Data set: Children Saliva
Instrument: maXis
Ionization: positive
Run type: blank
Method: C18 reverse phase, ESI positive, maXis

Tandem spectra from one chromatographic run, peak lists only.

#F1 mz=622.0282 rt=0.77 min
mz,intensity
167.9423,4
198.8606,6
226.9579,7
227.8955,5
227.9189,9
249.9229,4
269.9369,7
271.9109,5
289.9352,8
311.9540,6
333.9414,5
352.9347,5
356.9633,6
361.7822,5
393.9285,5
413.9715,7
455.9782,10
460.0441,8
476.0020,7
515.1442,6
519.9908,7
529.6376,6
531.6868,9
540.0038,4
560.6959,7
601.4801,5
602.1614,12
622.0278,100

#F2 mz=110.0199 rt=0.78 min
mz,intensity
89.5050,40
89.9896,5
90.5219,3
98.5116,100
110.0186,15

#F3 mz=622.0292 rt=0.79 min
mz,intensity
218.0361,5
227.9458,5
229.9289,7
245.9319,7
253.9466,9
268.9223,9
283.8559,5
286.9391,8
288.9786,6
289.9453,8
290.9294,5
309.9533,7
413.9668,3
415.9628,7
433.9819,7
455.9824,7
477.9953,7
478.9729,11
493.0391,5
540.0121,13
540.9928,6
558.0119,7
622.0352,100

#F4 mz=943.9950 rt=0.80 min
mz,intensity
498.8572,6
572.9659,10
639.9844,19
737.8251,7
740.9202,8
798.8192,15
814.6396,8
834.8094,12
872.0361,6
943.9878,100

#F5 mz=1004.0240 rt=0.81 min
mz,intensity
463.8982,7
603.7784,12
660.7097,20
663.9235,13
814.5897,4
828.5736,16
856.6383,9
891.0577,12
943.7709,4
943.9912,100
944.9872,41
945.9888,10
946.9444,11
968.6649,4

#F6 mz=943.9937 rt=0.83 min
mz,intensity
193.1286,9
405.6687,4
588.6973,14
643.7714,7
649.9290,12
663.8910,15
683.0522,8
700.8890,11
802.5198,11
818.4819,7
869.8438,10
943.9813,100

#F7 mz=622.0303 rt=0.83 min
mz,intensity
188.0046,8
227.8819,5
228.9028,5
246.9230,5
248.9258,4
271.9140,5
289.9375,4
292.9107,7
316.0547,7
316.9345,4
334.9568,5
349.9371,6
351.9658,5
352.0276,6
366.8605,5
393.9825,6
411.9891,10
414.2725,5
435.9918,6
455.9844,7
475.9989,7
477.9898,18
534.1565,6
538.0146,6
540.0082,13
558.0112,8
603.2618,5
622.0286,100

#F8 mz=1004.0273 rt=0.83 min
mz,intensity
451.8995,5
628.7330,5
704.7655,8
921.9919,7
943.8542,5
943.9957,100
944.1149,12
944.9780,20
945.1093,6
945.9807,10
946.0187,5
949.3943,5
1001.9749,10

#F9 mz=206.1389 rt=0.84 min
mz,intensity
127.8929,7
128.9510,13
163.9413,12
186.9581,17
206.1408,100

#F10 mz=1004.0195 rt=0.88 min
mz,intensity
670.9025,10
850.8515,4
908.7996,5
917.5326,9
922.0192,4
944.0082,100
944.9572,9
945.0445,14
946.0024,5

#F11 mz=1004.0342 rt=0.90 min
mz,intensity
80.9491,11
143.0566,10
208.0897,9
273.8186,3
430.1757,10
475.7017,4
527.7518,8
749.7961,7
943.9935,100
945.0032,21
985.0189,9
989.8355,7

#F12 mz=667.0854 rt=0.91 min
mz,intensity
227.9284,8
228.9342,6
239.0852,6
252.9318,7
289.9384,7
295.9273,4
309.9573,4
393.9676,10
455.9932,4
513.0703,5
514.7628,6
540.0005,23
558.0060,5
563.8363,5
590.8369,3
622.0280,100
622.1024,5
622.3110,4
623.0419,11
626.6215,4
628.1094,5

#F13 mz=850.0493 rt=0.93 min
mz,intensity
229.9190,14
320.2602,3
359.9490,9
405.8103,11
431.9548,8
449.9561,9
500.9299,7
515.9843,14
543.9519,13
562.0063,9
573.4147,8
581.9798,5
592.8232,4
625.3558,7
675.9457,9
676.0250,11
737.6801,15
763.1572,10
773.4721,12
808.0021,100
808.1110,10
809.0066,28
810.0058,17
850.0463,29

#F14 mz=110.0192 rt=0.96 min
mz,intensity
89.5055,39
97.7105,3
98.5115,100
98.8142,3
99.0144,15

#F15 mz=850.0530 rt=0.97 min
mz,intensity
227.1035,18
228.8854,20
245.9451,25
451.9513,9
457.7444,19
603.0443,18
635.9554,10
647.6073,13
659.5606,12
675.9839,17
676.9863,10
682.2386,5
685.9656,16
715.2562,10
744.9561,15
804.7891,14
807.9997,100
808.9954,46
829.4120,23
833.4611,12

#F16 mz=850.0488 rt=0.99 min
mz,intensity
297.9292,14
319.9355,25
322.9318,20
356.1354,23
368.9792,19
431.9579,26
547.7273,15
563.9768,7
575.7801,11
602.1478,10
656.9681,21
675.9634,24
677.1007,15
682.7094,13
787.7225,14
807.9372,15
807.9927,100
808.1515,22
809.0048,30
809.0543,7
810.0082,9
850.0503,28

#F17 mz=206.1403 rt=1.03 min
mz,intensity
117.9782,6
186.9612,13
187.9607,7
188.1466,2
206.1409,100

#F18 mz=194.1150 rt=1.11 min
mz,intensity
135.0417,32
152.0058,100
169.9602,53
176.9238,68
190.9906,97

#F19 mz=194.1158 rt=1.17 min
mz,intensity
84.9576,17
117.0911,15
125.9877,20
140.1196,31
149.0571,24
163.0294,21
170.9745,26
176.9540,20
177.1015,11
194.1179,100

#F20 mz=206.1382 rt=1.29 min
mz,intensity
163.9374,9
163.9690,11
166.0474,11
186.9537,8
206.1412,100

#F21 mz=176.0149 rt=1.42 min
mz,intensity
106.9918,39
115.0333,30
125.0027,29
134.9924,30
150.0120,24
158.0021,100
158.9607,13
158.9980,18
176.0131,47

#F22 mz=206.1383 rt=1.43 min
mz,intensity
141.9521,7
164.9969,6
165.9344,8
166.0914,10
181.9529,9
186.9418,6
186.9618,5
187.9608,7
190.1268,9
206.1361,100

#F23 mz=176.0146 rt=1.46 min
mz,intensity
96.9610,16
106.9882,42
107.0676,3
114.9688,25
116.9750,100
131.9983,25
134.9851,20
157.9991,90
158.9604,16
158.9961,21
176.0131,28

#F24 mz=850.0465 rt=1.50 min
mz,intensity
224.9153,5
226.1042,16
228.1230,34
236.9527,17
248.9249,21
282.2225,9
319.9390,16
320.9206,15
447.0065,13
493.9720,7
546.0731,19
590.9437,8
638.0081,17
650.1301,14
652.8007,15
675.9825,19
678.3033,11
697.0314,12
700.7013,14
787.9653,11
807.9246,18
807.9977,100
809.0040,10

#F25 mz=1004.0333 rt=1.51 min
mz,intensity
208.1005,6
482.0024,6
490.6629,12
506.2563,7
624.8169,6
695.9553,7
713.4872,6
750.6462,4
778.8122,5
799.7036,6
878.8450,4
888.8819,7
943.7673,3
943.9916,100
944.0804,13
944.9871,14
945.9855,7
946.0658,6

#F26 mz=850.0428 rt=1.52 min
mz,intensity
238.9577,9
335.9250,7
422.7774,14
430.9476,11
496.9622,12
543.9060,6
568.9285,10
573.6635,8
595.0446,10
623.0353,13
648.0162,12
656.9915,6
659.8389,9
661.0143,8
670.9722,8
675.9905,29
678.9113,13
710.8024,9
756.0368,13
808.0025,100
809.1442,4
850.0474,32

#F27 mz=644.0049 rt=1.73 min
mz,intensity
508.8229,19
517.0194,22
544.6883,12
566.4492,20
592.7598,14
600.9167,13
602.1542,15
606.0360,12
644.0136,100

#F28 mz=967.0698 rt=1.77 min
mz,intensity
677.9746,8
789.9872,11
790.9805,4
922.0131,100
923.0128,23
924.0135,4

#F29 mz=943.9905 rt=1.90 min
mz,intensity
555.8199,87
594.9542,68
595.9023,35
622.0540,75
646.0907,100
650.0181,54
679.6317,51
877.8446,33

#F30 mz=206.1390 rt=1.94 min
mz,intensity
143.1009,15
149.0181,21
170.1254,26
175.0357,33
206.1418,100

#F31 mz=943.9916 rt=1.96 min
mz,intensity
326.2814,10
455.7037,6
466.8205,14
506.8742,7
553.8052,11
581.8866,8
585.8151,10
644.0038,9
657.0930,7
658.2296,11
667.0894,5
682.7088,6
682.7614,12
720.0789,7
774.1342,5
777.2740,6
794.0256,6
878.9463,7
882.9849,5
908.1373,5
943.9867,100

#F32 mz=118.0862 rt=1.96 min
mz,intensity
117.1036,13
118.0862,100
118.1102,16

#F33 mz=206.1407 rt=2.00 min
mz,intensity
163.9389,35
170.1197,42
171.1180,54
179.0327,69
180.9561,10
186.9592,100
187.0934,33
188.9851,87

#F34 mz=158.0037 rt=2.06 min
mz,intensity
106.9922,100
113.9657,15
116.9766,34
125.0054,30
128.9538,20
130.0089,15
148.0195,20
158.0050,67

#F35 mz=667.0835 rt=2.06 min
mz,intensity
226.9058,9
269.9255,11
274.9196,9
324.2925,9
365.8086,7
382.9488,5
395.9516,14
458.9677,8
464.9799,9
476.9120,7
477.9563,9
478.9476,5
487.2265,7
495.1720,12
497.6992,6
502.7780,10
519.0706,5
540.0444,8
590.1339,5
605.1152,5
610.2122,9
621.8300,4
622.0284,100
623.0541,43
629.2435,4
631.4409,6
649.0309,6

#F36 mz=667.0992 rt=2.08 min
mz,intensity
244.9086,7
246.0071,8
254.9384,10
266.9321,9
267.9441,7
274.9277,7
289.9333,6
317.8581,7
331.9440,6
369.9669,8
374.9576,8
395.0852,3
415.9656,6
433.9906,8
434.4214,8
455.9859,12
458.2312,4
475.9909,14
511.7519,5
524.0039,6
532.2020,7
539.9475,8
540.0094,12
552.5164,9
622.0156,100
622.9888,9
623.0301,19
659.1569,6

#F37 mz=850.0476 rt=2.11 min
mz,intensity
226.1165,8
232.9104,10
319.9249,10
340.0170,9
348.9854,7
424.7854,10
451.8864,5
452.9438,7
470.8357,6
566.7289,8
584.9752,10
616.9402,4
657.9990,4
695.9842,11
757.1127,4
807.4249,4
807.8344,7
807.9957,100
808.0948,7
808.9762,6

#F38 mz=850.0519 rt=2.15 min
mz,intensity
226.0981,19
352.7655,16
383.0298,5
387.9933,16
415.8028,7
431.9636,30
447.9459,17
516.7909,14
521.6804,7
532.0708,14
563.9549,10
662.9078,5
675.9885,11
676.0235,24
677.9332,13
707.1591,21
797.1371,14
807.9865,100
808.9809,14
809.0458,21
828.5391,10
846.9719,12

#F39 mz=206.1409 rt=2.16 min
mz,intensity
87.0747,17
112.0708,9
158.1175,8
170.1175,18
171.1254,7
175.0992,12
186.9601,10
188.1261,22
206.1380,100

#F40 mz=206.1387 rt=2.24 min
mz,intensity
76.0678,14
102.0515,7
125.9837,12
159.0500,8
172.9714,9
183.9848,14
184.9731,11
186.9509,10
206.1418,100

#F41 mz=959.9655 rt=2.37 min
mz,intensity
201.0817,16
228.1184,21
278.2345,27
399.8594,19
552.6328,14
605.7830,16
618.6544,13
638.7967,19
703.5450,12
735.7078,8
746.5457,11
770.2188,18
794.7992,17
820.9270,12
831.7144,18
902.0600,14
909.2698,13
917.1807,21
922.0232,21
928.8322,22
958.0089,11
959.9625,100

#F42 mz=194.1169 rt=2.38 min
mz,intensity
135.0381,13
148.9776,19
158.0235,21
194.1206,100

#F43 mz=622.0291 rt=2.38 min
mz,intensity
185.9767,57
224.9750,33
225.9263,28
236.0055,35
245.9475,42
246.9289,29
247.0667,32
249.8986,56
254.9336,33
287.9632,33
289.0326,37
289.9562,60
309.9589,38
316.9406,33
331.2185,39
331.9547,52
373.9951,28
415.9975,45
421.4219,32
434.9829,34
437.0762,35
456.9953,27
457.9843,31
477.9829,49
495.9849,26
519.0190,43
540.0324,100
558.0390,55

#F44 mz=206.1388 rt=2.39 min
mz,intensity
76.0800,11
102.0527,8
141.9610,11
171.0710,9
179.0143,14
186.1176,6
188.1317,22
189.1463,12
204.1247,10
206.1410,100

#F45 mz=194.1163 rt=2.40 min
mz,intensity
135.0483,7
152.9686,12
170.9388,5
194.1152,100

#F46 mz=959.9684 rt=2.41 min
mz,intensity
287.0856,21
357.1859,10
449.8640,10
472.7410,24
477.2081,16
485.9610,4
544.6579,29
558.6293,18
574.8932,28
600.1312,20
651.8389,25
680.6533,11
698.0545,15
721.9062,12
734.2741,15
790.0168,28
812.9586,28
861.8134,15
869.6036,9
889.9550,12
957.9893,31
959.9658,100

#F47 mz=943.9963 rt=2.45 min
mz,intensity
143.0495,35
228.1146,25
326.2749,21
329.2091,15
580.9528,16
698.4169,23
740.9294,18
795.6227,15
815.7073,8
821.7097,18
853.8900,9
856.2250,6
903.2943,21
943.9946,100

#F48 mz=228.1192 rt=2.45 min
mz,intensity
186.9575,60
204.9470,19
204.9671,27
228.1194,100

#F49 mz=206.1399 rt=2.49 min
mz,intensity
77.0820,84
108.0169,100
163.9368,86
184.9739,47
188.0806,11

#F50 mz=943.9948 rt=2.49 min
mz,intensity
292.7925,9
328.9633,9
394.7801,7
435.0329,12
503.7372,2
594.7794,13
704.4593,8
725.0438,9
777.7108,4
892.5068,5
922.0314,10
926.9021,4
943.9931,100

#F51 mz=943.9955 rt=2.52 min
mz,intensity
229.1293,11
510.9798,17
579.7975,10
658.8328,6
722.0447,6
802.9196,8
830.9288,10
846.9642,3
852.7722,13
901.1996,9
943.9920,100
